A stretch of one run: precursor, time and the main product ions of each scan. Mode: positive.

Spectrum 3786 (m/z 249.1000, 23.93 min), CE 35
100.9173   2
130.8919   8
149.0285   70
150.1146   4
172.9252   37
175.0235   5
202.7617   4
204.7931   2
230.9930   100
240.1603   2

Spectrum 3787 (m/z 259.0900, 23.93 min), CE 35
112.9409   100
126.9252   12
129.9306   15
185.0315   13
213.0163   24
217.9544   17
223.0036   14
227.1345   22
241.0518   69
250.2056   47

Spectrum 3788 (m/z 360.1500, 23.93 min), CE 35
136.1535   13
180.9438   3
244.9826   3
288.8013   8
313.2206   4
325.0386   100
341.8419   14
342.7883   11

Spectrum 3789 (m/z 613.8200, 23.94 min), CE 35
194.1203   29
521.0087   28
524.3969   14
567.9107   19
578.1304   39
585.5630   48
595.7784   72
598.4911   100
601.6815   49
604.4344   21

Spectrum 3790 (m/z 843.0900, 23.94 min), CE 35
340.8673   39
574.4554   44
663.3472   21
783.2852   52
807.2194   9
831.8671   100

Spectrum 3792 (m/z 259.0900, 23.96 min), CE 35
112.9951   100
129.8929   12
146.9491   28
175.1779   4
185.0096   6
213.1329   11
217.9668   8
227.0389   16
231.0788   21
241.0715   54

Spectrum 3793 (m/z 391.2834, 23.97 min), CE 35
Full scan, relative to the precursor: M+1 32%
149.0330   64
150.1255   28
152.1125   20
280.1647   67
295.7440   53
327.6950   46
348.4155   39
369.3224   25
373.8656   100
379.9232   31

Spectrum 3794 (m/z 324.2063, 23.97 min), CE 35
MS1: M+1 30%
163.0184   2
199.1673   2
217.1965   2
250.9623   4
268.2360   16
269.2489   100
279.0651   3
307.1167   18

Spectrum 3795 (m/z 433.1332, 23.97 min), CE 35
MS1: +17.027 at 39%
175.0289   14
227.7838   15
271.2904   70
321.1086   25
329.3045   19
372.1497   12
379.3308   33
413.9730   32
414.8076   100
415.4527   13

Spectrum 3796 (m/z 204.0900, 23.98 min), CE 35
113.9108   39
125.9044   24
137.9987   26
143.9829   28
144.9570   15
155.9643   16
163.0026   35
168.0168   100
186.0346   78
187.0356   17

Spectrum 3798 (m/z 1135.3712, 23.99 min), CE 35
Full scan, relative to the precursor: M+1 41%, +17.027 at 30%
796.6156   11
835.5243   25
988.0542   7
1069.2227   100
1105.5496   25

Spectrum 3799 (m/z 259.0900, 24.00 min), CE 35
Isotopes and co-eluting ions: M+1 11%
97.0516   5
112.9460   100
126.9890   7
146.9708   22
184.9090   4
218.0508   5
223.2522   5
227.1259   12
236.1775   6
240.8146   21

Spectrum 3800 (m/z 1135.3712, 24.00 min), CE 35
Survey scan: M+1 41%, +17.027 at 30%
541.3716   100
837.1329   34
1021.7023   27

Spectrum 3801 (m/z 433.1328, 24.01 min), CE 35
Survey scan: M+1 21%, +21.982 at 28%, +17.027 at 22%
252.9237   12
271.1113   100
288.9832   25
360.3213   10
376.0750   21
379.1469   11
414.2182   25
415.1452   14
423.7619   9
424.7213   26

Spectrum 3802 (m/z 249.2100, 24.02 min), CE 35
114.9664   14
130.9247   20
148.9336   89
150.1227   6
172.9046   100
174.7999   19
203.0445   13
204.1494   6
204.9778   8
230.9789   97

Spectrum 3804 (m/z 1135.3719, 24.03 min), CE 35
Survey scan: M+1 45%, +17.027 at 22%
953.8688   63
963.6316   100
971.5791   69
973.8613   96

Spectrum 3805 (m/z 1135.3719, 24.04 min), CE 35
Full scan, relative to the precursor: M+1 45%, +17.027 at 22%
774.5460   65
1017.7759   100
1099.2385   51

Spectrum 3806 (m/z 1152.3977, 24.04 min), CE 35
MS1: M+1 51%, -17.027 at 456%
764.2841   18
1078.6403   100
1124.4684   37

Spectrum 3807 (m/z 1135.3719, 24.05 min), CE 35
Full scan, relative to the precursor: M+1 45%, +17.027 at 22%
739.2292   42
1071.3173   100

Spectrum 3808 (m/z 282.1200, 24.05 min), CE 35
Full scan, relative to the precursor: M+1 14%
135.9999   100
150.1257   7
246.1019   2
273.0755   3

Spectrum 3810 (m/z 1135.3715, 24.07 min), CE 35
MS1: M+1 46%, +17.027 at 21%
874.3170   100
937.4496   83

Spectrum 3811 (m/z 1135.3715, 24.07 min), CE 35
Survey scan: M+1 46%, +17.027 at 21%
311.6997   94
444.2218   33
487.0595   100
612.0177   23
701.0288   12
785.4009   22
832.3521   39
1019.8464   45
1115.6963   46

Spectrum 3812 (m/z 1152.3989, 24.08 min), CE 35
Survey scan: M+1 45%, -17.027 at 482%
618.0629   100
731.3932   27
1061.4492   35

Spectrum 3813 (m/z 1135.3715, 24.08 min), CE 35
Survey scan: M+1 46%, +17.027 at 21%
873.9927   100

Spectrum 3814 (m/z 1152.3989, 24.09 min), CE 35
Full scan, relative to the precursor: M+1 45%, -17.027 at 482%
315.2964   61
1053.6908   100

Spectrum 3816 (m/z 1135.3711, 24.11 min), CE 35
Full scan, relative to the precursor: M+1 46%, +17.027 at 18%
448.6288   100
611.8495   32
992.4019   26

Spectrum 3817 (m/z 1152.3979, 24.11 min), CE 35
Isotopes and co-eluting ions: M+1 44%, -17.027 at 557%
759.9990   33
997.8132   27
1044.5114   100

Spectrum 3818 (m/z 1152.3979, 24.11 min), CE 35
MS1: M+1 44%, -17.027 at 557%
309.8941   100
630.9854   61
904.6211   63
991.9171   81

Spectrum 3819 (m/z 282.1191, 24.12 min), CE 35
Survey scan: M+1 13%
135.9366   100

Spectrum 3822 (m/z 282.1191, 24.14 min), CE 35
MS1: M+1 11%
135.9416   100

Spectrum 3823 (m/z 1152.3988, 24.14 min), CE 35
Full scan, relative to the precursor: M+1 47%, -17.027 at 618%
315.6299   33
667.6818   36
762.8286   100

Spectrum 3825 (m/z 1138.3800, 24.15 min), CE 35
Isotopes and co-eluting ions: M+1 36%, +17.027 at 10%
540.7004   30
706.0730   19
1014.4078   100
1098.4343   50

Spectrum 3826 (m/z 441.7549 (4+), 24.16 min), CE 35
412.8060   16
425.9140   2
430.4733   4
433.2921   5
507.0392   36
544.3298   10
550.0139   100

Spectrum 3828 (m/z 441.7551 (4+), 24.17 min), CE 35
408.4613   2
412.6842   19
425.9779   6
430.4755   3
433.1469   5
506.9190   28
544.2315   9
549.8828   100

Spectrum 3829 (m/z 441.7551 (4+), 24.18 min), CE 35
405.7379   2
408.4698   4
412.7256   20
426.1301   3
430.5059   3
433.2378   9
506.9674   33
544.3295   7
550.0408   100

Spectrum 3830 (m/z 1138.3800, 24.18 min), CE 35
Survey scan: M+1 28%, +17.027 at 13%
975.0680   100

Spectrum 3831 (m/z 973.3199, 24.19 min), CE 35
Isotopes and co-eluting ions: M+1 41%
609.1207   100

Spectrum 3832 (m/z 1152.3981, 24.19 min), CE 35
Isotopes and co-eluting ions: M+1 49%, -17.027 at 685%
587.4926   100
592.4897   13
830.0903   55
911.6328   46
944.6384   7
992.9124   62

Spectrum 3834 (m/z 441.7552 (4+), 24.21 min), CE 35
380.4157   2
408.5490   3
412.6859   16
425.9931   5
430.4943   4
433.1367   5
506.8906   32
544.2913   10
549.9175   100
556.0751   2

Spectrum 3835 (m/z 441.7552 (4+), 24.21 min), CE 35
229.1579   2
408.5608   5
412.7272   15
426.3537   6
433.2377   10
507.0164   38
544.4122   13
550.0152   100

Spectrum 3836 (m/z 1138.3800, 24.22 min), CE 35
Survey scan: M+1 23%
620.3522   100
879.5769   31
947.3967   31
1102.8845   67

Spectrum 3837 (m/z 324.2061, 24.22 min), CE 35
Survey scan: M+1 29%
212.0729   3
268.1523   100

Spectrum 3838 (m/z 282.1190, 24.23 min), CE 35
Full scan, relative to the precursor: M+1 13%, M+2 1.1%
136.0013   100
137.0168   84
242.1829   2
265.2189   8

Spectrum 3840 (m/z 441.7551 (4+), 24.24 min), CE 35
380.4991   3
408.5769   2
412.6894   20
425.9518   3
430.6133   2
433.1884   8
506.9054   35
544.2389   10
549.9297   100
550.5729   2

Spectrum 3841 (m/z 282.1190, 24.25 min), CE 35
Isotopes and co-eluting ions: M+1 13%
135.9445   96
136.9451   100
265.1720   9

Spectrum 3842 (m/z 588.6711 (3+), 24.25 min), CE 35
344.2655   7
472.3523   10
488.9885   6
506.9041   17
544.2225   14
550.0410   100
647.2053   67
759.8043   44
824.0639   7
824.9257   6

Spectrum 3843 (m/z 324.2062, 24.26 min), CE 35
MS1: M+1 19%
212.0558   3
268.2281   100

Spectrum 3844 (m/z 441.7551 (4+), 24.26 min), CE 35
229.0530   3
380.4582   2
412.7721   25
426.0627   2
430.5482   3
433.2299   6
506.9434   26
507.6512   4
544.3773   15
550.0714   100

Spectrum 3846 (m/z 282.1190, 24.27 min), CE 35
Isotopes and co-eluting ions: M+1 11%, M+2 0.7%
135.9303   100
136.9524   50
265.1315   3

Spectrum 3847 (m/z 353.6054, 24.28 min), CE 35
117.8973   6
229.2346   11
238.9180   10
326.9561   11
330.3847   69
335.1427   39
336.0647   5
337.6170   34
341.0182   100
344.5700   29

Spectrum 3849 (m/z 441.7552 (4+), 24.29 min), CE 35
408.6100   2
412.7348   19
426.0830   3
433.2338   5
506.9799   32
544.2180   8
544.9835   3
550.1123   100

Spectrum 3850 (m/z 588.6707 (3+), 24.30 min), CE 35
506.8939   43
544.3675   67
550.0441   74
551.5580   12
556.1188   12
577.5651   29
647.0427   100
824.6372   30
1749.0487   12
1751.3114   13

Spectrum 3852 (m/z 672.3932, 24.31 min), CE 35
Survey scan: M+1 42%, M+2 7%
408.5212   5
486.5510   20
626.8865   100
644.9899   28

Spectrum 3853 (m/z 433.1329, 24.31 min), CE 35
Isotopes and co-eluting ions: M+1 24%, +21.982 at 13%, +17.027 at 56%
165.0102   5
213.1518   5
271.1184   100
349.1441   5
352.3814   6
391.1939   6
391.8887   5
397.3610   11
415.3881   29
421.9206   18

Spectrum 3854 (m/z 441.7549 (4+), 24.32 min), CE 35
412.7275   18
425.9192   3
430.4888   3
433.2378   4
506.9875   30
544.2702   7
550.1299   100

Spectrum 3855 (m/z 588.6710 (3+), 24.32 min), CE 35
472.2962   18
507.0130   18
540.4891   10
543.9676   16
549.9698   100
573.7444   13
647.1574   69
648.0859   19
759.9687   22
1738.2950   16

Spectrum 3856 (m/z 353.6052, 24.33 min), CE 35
117.8964   5
229.0448   9
324.2711   15
326.9008   9
330.4823   55
335.0002   12
337.6748   40
341.0905   100
343.1756   9
344.5282   29

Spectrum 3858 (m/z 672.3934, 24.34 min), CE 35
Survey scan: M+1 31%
484.4841   81
510.0984   32
591.0230   56
594.9703   43
599.0519   24
624.4258   100
634.0286   56
636.5045   45
650.5915   24
658.8878   54

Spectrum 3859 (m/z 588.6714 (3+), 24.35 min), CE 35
472.4283   12
506.9823   27
550.0240   100
555.9863   13
638.5804   9
647.2078   58
692.1386   10
703.4550   9
759.6962   23
824.3010   12

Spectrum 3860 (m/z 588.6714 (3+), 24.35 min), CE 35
426.0550   8
472.2579   8
544.3570   14
549.8818   100
550.6149   29
574.3038   10
623.6118   18
647.1339   86
648.0822   13
759.8112   40

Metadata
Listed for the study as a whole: food metagenome, blank sample
Acquired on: LTQ-FT (Thermo Fisher Scientific)
Sample: organism: food metagenome; food: Bread
Data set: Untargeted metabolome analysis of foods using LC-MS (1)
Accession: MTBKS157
